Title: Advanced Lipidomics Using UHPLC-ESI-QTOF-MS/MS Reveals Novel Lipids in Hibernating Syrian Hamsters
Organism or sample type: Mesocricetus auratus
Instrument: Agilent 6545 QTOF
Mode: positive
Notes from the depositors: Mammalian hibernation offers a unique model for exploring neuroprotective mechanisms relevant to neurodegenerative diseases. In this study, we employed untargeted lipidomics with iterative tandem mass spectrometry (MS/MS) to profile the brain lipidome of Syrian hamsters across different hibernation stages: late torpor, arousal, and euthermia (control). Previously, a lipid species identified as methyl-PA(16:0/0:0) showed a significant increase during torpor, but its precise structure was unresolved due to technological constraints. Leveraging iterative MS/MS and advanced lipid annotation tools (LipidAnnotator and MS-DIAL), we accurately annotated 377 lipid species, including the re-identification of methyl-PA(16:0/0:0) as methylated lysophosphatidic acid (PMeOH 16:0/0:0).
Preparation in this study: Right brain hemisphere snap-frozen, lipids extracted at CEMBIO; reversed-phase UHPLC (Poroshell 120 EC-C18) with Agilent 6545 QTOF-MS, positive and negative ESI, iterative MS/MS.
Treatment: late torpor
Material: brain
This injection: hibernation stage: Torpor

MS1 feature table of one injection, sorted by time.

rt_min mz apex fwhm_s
3.75 223.064 1.4e3 4
3.75 193.159 9.0e2 4
3.75 227.212 8.7e2 4
3.76 371.101 2.0e3 4
3.76 405.368 1.2e3 93
3.76 389.397 1.1e3 97
3.76 309.290 7.3e2 4
3.76 399.364 7.3e2 4
3.76 445.120 5.8e2 6
3.81 301.222 5.1e2 46
3.81 406.369 4.4e2 18
3.83 151.121 5.4e2 14
3.83 455.382 5.0e2 30
3.86 440.384 5.5e2 48
3.88 382.281 5.7e2 104
3.88 165.965 4.8e2 16
3.88 124.024 4.4e2 12
3.90 488.311 2.2e3 5
3.90 453.398 1.5e3 80
3.90 510.294 9.1e2 4
3.90 172.097 5.0e2 32
3.91 408.368 3.3e3 119
3.91 615.456 5.2e2 25
3.91 586.470 4.6e2 14
3.93 244.190 2.1e3 5
3.93 226.180 1.1e3 6
3.93 250.178 7.1e2 6
3.93 424.283 7.0e2 4
3.93 211.170 6.8e2 5
3.93 673.527 5.0e2 124
3.95 193.159 9.0e2 4
3.95 700.555 6.5e2 12
3.95 496.342 5.1e2 6
3.95 266.173 5.1e2 4
3.95 132.139 5.0e2 20
3.95 238.144 4.7e2 14
3.96 367.279 1.3e3 5
3.96 341.397 9.9e2 46
3.96 115.088 5.2e2 12
3.98 364.342 1.1e3 82
3.98 242.284 8.7e2 50
3.98 419.275 6.5e2 121
3.98 416.372 6.3e2 63
3.98 453.165 4.5e2 12
4.00 521.394 6.1e2 28
4.00 314.933 5.7e2 73
4.00 436.392 5.0e2 8
4.00 410.323 4.4e2 7
4.01 378.331 6.2e2 62
4.01 725.520 5.8e2 28
4.01 559.395 4.8e2 11
4.01 493.361 4.6e2 7
4.03 328.321 1.4e3 5
4.03 386.381 8.7e2 59
4.05 409.183 5.3e2 50
4.05 703.509 5.2e2 25
4.06 172.115 1.3e3 82
4.08 389.319 4.5e2 13
4.08 485.440 4.4e2 21
4.10 681.494 7.5e2 15
4.10 519.379 6.3e2 83
4.10 263.081 4.4e2 35
4.11 568.191 2.4e3 4
4.11 455.337 9.0e2 5
4.11 568.477 6.6e2 16
4.11 374.362 4.4e2 58
4.11 549.416 4.4e2 7
4.13 659.484 1.0e3 8
4.13 171.155 5.6e2 36
4.13 160.973 5.4e2 16
4.13 103.955 4.5e2 20
4.15 385.379 2.7e3 79
4.15 637.469 8.8e2 20
4.15 284.295 6.8e2 6
4.15 202.962 6.0e2 63
4.15 345.232 5.6e2 87
4.18 363.288 1.7e3 4
4.18 498.426 4.4e2 27
4.20 340.393 3.3e3 60
4.20 318.278 5.3e2 147
4.20 484.411 5.1e2 133
4.21 815.562 9.1e2 4
4.21 270.315 7.2e2 29
4.21 656.530 7.2e2 39
4.23 365.301 1.0e3 4
4.23 593.442 8.2e2 7
4.23 336.311 6.9e2 61
4.23 615.957 4.8e2 18
4.25 615.458 2.0e3 6
4.25 310.310 1.5e3 5
4.25 616.463 1.4e3 7
4.25 449.395 8.3e2 60
4.25 479.406 6.9e2 90
4.25 552.402 5.8e2 4
4.25 252.159 5.5e2 11
4.25 270.971 4.8e2 10
4.25 525.424 4.7e2 6
4.26 480.424 8.4e2 9
4.26 571.430 8.3e2 36
4.26 790.586 5.3e2 77
4.26 1124.822 5.2e2 42
4.26 204.123 5.1e2 34
4.26 481.430 4.6e2 12
4.28 588.445 8.3e2 8
4.28 273.228 5.9e2 144
4.28 172.096 5.0e2 25
4.28 528.425 4.5e2 7
4.30 629.475 1.6e3 4
4.30 101.060 8.8e2 26
4.30 1080.797 7.1e2 16
4.30 549.417 6.9e2 15
4.30 385.300 5.8e2 29
4.30 374.327 5.8e2 52
4.30 703.510 5.2e2 4
4.30 515.412 4.7e2 28
4.31 497.394 2.6e3 5
4.31 456.369 9.7e2 5
4.31 439.343 9.2e2 6
4.31 228.178 9.0e2 191
4.31 485.283 6.7e2 5
4.31 436.396 6.5e2 40
4.31 524.451 6.3e2 43
4.31 380.425 4.5e2 7
4.31 528.437 4.4e2 9
4.33 747.590 3.0e3 5
4.33 409.321 3.0e3 6
4.33 267.269 2.2e3 4
4.33 457.284 2.0e3 6
4.33 429.288 1.6e3 8
4.33 769.573 1.4e3 4
4.33 782.667 1.4e3 6
4.33 279.159 1.1e3 25
4.33 539.286 1.1e3 4
4.33 529.232 1.1e3 4
4.33 437.352 1.0e3 7
4.33 109.102 5.8e2 22
4.33 378.342 5.6e2 6
4.33 713.529 5.5e2 12
4.33 415.274 5.4e2 17
4.33 741.563 4.5e2 6
4.33 171.138 4.5e2 13
4.33 437.263 4.5e2 8
4.33 123.117 4.4e2 12
4.35 395.305 2.8e3 7
4.35 423.337 2.3e3 6
4.35 106.966 2.2e3 137
4.35 443.305 1.5e3 8
4.35 188.968 1.4e3 105
4.35 457.321 1.2e3 9
4.35 113.133 7.5e2 7
4.35 167.034 6.5e2 18
4.35 1036.770 6.3e2 32
4.35 803.544 6.0e2 4
4.35 479.265 5.9e2 4
4.35 226.988 5.7e2 70
4.35 281.295 5.4e2 66
4.35 744.581 5.4e2 42
4.35 292.959 5.1e2 7
4.35 586.462 4.6e2 21
4.36 472.410 1.3e3 5
4.36 358.368 1.1e3 54
4.36 355.368 7.1e2 90
4.36 361.223 7.0e2 16
4.36 157.975 5.9e2 10
4.36 499.409 5.4e2 61
4.36 436.340 4.9e2 4
4.36 788.608 4.5e2 46
4.36 383.360 4.5e2 7
4.38 992.744 8.2e2 15
4.38 481.400 8.1e2 8
4.38 171.157 7.0e2 13
4.38 430.292 6.5e2 15
4.38 389.259 5.8e2 77
4.38 559.428 5.3e2 56
4.38 465.331 4.9e2 61
4.38 284.179 4.6e2 24
4.40 393.296 1.9e3 57
4.40 413.266 1.8e3 48
4.40 615.486 9.7e2 94
4.40 264.964 5.7e2 93
4.40 306.305 4.6e2 16
4.40 408.311 4.6e2 7
4.41 429.370 2.5e3 47
4.41 388.341 7.4e2 17
4.41 948.719 7.3e2 28
4.41 111.044 6.9e2 45
4.41 352.975 5.3e2 88
4.43 170.998 7.5e2 101
4.43 703.506 4.7e2 17
4.45 259.190 8.0e2 31
4.45 401.346 7.3e2 46
4.45 262.981 5.8e2 38
4.45 129.055 5.8e2 51
4.45 484.384 5.7e2 37
4.46 904.692 1.1e3 8
4.46 165.965 5.9e2 130
4.46 703.537 4.8e2 67
4.48 238.144 5.3e2 26
4.50 252.159 6.5e2 22
4.50 455.348 5.2e2 60
4.51 860.666 1.1e3 12
4.51 171.155 6.8e2 5
4.51 129.109 6.4e2 59
4.51 565.361 4.9e2 35
4.55 472.410 2.0e3 5
4.55 163.968 1.0e3 93
4.55 816.640 9.5e2 32
4.55 210.196 7.3e2 131
4.55 414.269 7.2e2 32
4.55 154.141 5.8e2 50
4.55 392.356 5.1e2 33
4.56 824.518 1.2e3 30
4.56 402.232 4.7e2 5
4.56 170.117 4.5e2 8
4.58 566.427 5.1e2 142
4.58 258.279 5.0e2 74
4.58 248.899 4.9e2 18
4.58 528.435 4.5e2 42
4.61 370.432 1.1e3 46
4.61 772.613 9.4e2 30
4.61 477.310 6.3e2 238
4.61 269.034 5.8e2 208
4.61 408.308 4.6e2 13
4.61 314.933 4.4e2 65
4.61 185.013 4.4e2 11
4.63 196.127 4.8e2 28
4.63 358.208 4.7e2 20
4.65 453.452 1.5e3 4
4.65 728.587 1.0e3 43
4.65 395.399 7.7e2 3
4.65 441.404 5.0e2 32
4.66 198.993 1.2e3 232
4.66 489.314 4.5e2 32
4.68 643.210 2.6e3 4
4.68 399.349 1.2e3 59
4.68 240.153 5.2e2 166
4.70 683.236 2.0e3 4
4.70 400.346 8.1e2 36
4.70 202.962 7.7e2 172
4.71 395.309 6.3e2 10
4.71 226.182 4.6e2 7
4.73 934.640 2.1e3 4
4.73 975.666 1.5e3 4
4.73 684.561 1.2e3 35
4.73 227.024 4.9e2 72
4.75 457.405 5.6e2 41
4.75 215.176 4.5e2 10
4.76 382.281 5.3e2 53
4.76 440.382 4.7e2 20
4.78 157.140 6.7e2 92
4.80 640.535 1.4e3 15
4.80 478.372 1.1e3 50
4.80 172.096 4.9e2 8
4.81 190.942 2.9e3 340
4.81 519.380 4.8e2 19
4.83 178.127 8.3e2 5
4.83 524.450 4.7e2 7
4.85 298.346 1.3e3 89
4.85 345.232 5.9e2 195
4.85 1231.594 4.9e2 5
4.85 272.944 4.8e2 98
4.86 596.509 1.3e3 46
4.86 420.319 1.2e3 50
4.86 290.283 4.9e2 25
4.88 1233.080 4.7e2 4
4.90 466.368 6.1e2 96
4.91 597.514 6.0e2 23
4.93 529.422 6.1e2 53
4.93 421.328 6.0e2 40
4.93 586.464 5.2e2 27
4.93 273.946 4.7e2 8
4.95 552.483 1.3e3 46
4.95 441.297 8.1e2 34
4.96 400.348 7.2e2 25
4.96 171.137 6.5e2 15
4.98 396.395 3.4e3 5
4.98 477.369 3.0e3 46
4.98 360.324 1.5e3 5
4.98 383.330 5.7e2 19
5.00 1086.045 2.4e3 6
5.00 1108.029 2.2e3 5
5.00 1097.037 1.7e3 5
5.00 1119.020 1.3e3 6
5.00 1130.010 1.3e3 5
5.00 1140.999 1.1e3 9
5.00 1152.495 5.4e2 5
5.01 489.398 5.6e2 32
5.01 381.340 5.3e2 89
5.01 321.228 4.5e2 35
5.03 508.457 1.3e3 44
5.03 103.087 5.1e2 15
5.05 1109.005 3.5e3 5
5.05 1119.997 3.1e3 4
5.05 1494.827 9.9e2 5
5.05 1213.969 8.9e2 5
5.05 558.425 8.6e2 147
5.05 1472.847 6.9e2 5
5.05 1056.037 5.4e2 4
5.05 324.229 4.8e2 53
5.05 274.092 4.7e2 7
5.06 488.394 1.2e3 37
5.06 1130.989 1.2e3 4
5.06 242.977 7.8e2 104
5.06 1308.445 7.6e2 5
5.06 421.361 5.4e2 35
5.06 1128.484 4.5e2 4
5.08 124.087 4.5e2 7
5.10 409.328 2.8e3 4
5.10 178.124 1.1e3 54
5.10 425.305 8.4e2 4
5.11 464.430 1.4e3 47
5.11 171.155 8.7e2 21
5.13 179.120 4.5e2 10
5.13 151.122 4.5e2 11
5.15 383.333 4.8e2 7
5.15 371.228 4.7e2 53
5.15 119.049 4.5e2 17
5.15 464.319 4.5e2 12
5.16 509.462 5.3e2 50
5.16 126.127 5.3e2 32
5.16 132.138 5.1e2 73
5.16 284.179 4.5e2 12
5.16 277.148 4.5e2 5
5.18 230.957 1.3e3 287
5.18 776.575 6.3e2 25
5.18 378.331 4.4e2 63
5.20 491.384 7.2e2 47
5.20 251.185 6.7e2 84
5.20 465.434 5.6e2 44
5.20 792.573 5.1e2 12
5.21 110.084 5.7e2 6
5.21 358.207 4.8e2 58
5.23 420.404 1.0e3 35
5.23 221.117 6.8e2 47
5.23 484.410 4.7e2 16
5.25 104.992 1.2e3 204
5.25 461.431 1.1e3 38
5.26 424.425 1.0e3 5
5.26 433.331 7.9e2 33
5.26 159.036 5.9e2 68
5.26 374.327 5.2e2 52
5.26 210.113 4.9e2 57
5.26 372.346 4.8e2 6
5.28 148.954 1.1e3 142
5.28 366.373 8.8e2 4
5.28 457.410 5.3e2 54
5.28 262.981 5.2e2 108
5.30 107.071 4.9e2 16
5.31 352.976 4.5e2 9
5.33 880.511 1.1e3 10
5.35 757.255 3.3e3 5
5.35 400.344 9.4e2 15
5.36 248.899 4.4e2 26
5.38 951.489 6.2e2 6
5.38 227.024 4.6e2 16
5.40 940.499 8.4e2 4
5.40 962.480 8.0e2 6
5.40 984.458 7.2e2 9
5.40 973.472 6.7e2 5
5.43 493.415 5.3e2 37
5.45 919.494 1.9e3 10
5.45 930.484 1.8e3 11
5.45 534.499 1.2e3 5
5.45 366.139 6.6e2 8
5.45 1004.456 5.9e2 4
5.45 631.482 5.0e2 5
5.45 101.096 4.7e2 16
5.45 407.337 4.4e2 15
5.46 1098.430 4.4e2 4
5.48 402.234 4.8e2 43
5.50 711.495 7.2e2 7
5.50 154.141 5.8e2 39
5.51 204.123 5.5e2 67
5.51 689.523 4.5e2 38
5.53 974.448 1.8e3 7
5.53 274.092 1.1e3 5
5.53 1046.438 8.7e2 6
5.53 292.102 7.7e2 9
5.53 1151.404 6.0e2 10
5.53 921.484 5.7e2 7
5.53 1163.741 5.6e2 4
5.53 1384.828 5.5e2 5
5.53 469.435 5.3e2 52
5.53 982.433 5.1e2 4
5.53 931.989 5.1e2 11
5.53 181.169 5.1e2 20
5.53 971.443 4.9e2 8
5.53 960.453 4.8e2 8
5.53 119.049 4.6e2 39
5.55 1057.430 1.6e3 11
5.55 728.601 9.8e2 6
5.55 469.328 7.7e2 42
5.55 149.100 5.8e2 102
5.55 270.315 4.5e2 85
5.56 382.441 8.8e2 49
5.56 686.182 5.6e2 6
5.58 382.281 4.5e2 22
5.58 341.289 4.4e2 10
5.60 700.570 6.8e2 5
5.60 470.433 5.1e2 15
